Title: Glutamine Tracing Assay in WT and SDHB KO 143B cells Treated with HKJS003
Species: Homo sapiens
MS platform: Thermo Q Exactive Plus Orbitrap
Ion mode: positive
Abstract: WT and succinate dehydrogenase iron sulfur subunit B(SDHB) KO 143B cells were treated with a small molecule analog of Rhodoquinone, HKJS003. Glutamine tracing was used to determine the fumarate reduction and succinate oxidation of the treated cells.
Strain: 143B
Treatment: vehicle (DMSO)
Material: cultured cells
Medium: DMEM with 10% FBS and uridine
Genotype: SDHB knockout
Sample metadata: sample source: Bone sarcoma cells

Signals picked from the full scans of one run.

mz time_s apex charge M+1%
220.170 246 2.5e4 - -
82.066 248 3.2e4 - -
198.007 249 9.8e4 - -
371.163 249 5.2e4 - -
233.151 249 4.1e4 - -
138.055 249 2.7e4 - -
147.055 249 2.5e4 - -
357.147 251 6.6e4 - -
151.087 251 4.5e4 - -
128.954 252 2.9e5 - -
398.174 252 3.7e4 - -
210.113 252 3.0e4 - -
137.071 253 4.0e4 - -
283.122 253 3.2e4 - -
105.074 253 3.2e4 - -
131.163 255 5.3e5 - -
302.305 255 3.3e4 - -
137.046 256 1.4e5 - -
269.101 256 6.3e4 - -
203.103 256 4.2e4 - -
152.017 256 3.5e4 - -
228.123 256 2.8e4 - -
372.243 258 5.0e5 - -
251.078 258 1.2e5 - -
273.060 258 6.2e4 - -
271.095 258 4.9e4 - -
245.101 258 4.3e4 - -
94.046 259 5.3e4 - -
266.080 259 5.3e4 - -
118.082 259 5.2e4 - -
213.123 259 4.8e4 - -
168.123 259 3.7e4 - -
246.094 259 2.7e4 - -
197.129 261 7.1e4 - -
166.065 261 4.0e4 - -
395.356 261 3.1e4 - -
166.098 261 2.7e4 - -
176.107 261 2.6e4 - -
144.982 262 4.2e5 - -
267.174 262 2.3e5 1 12
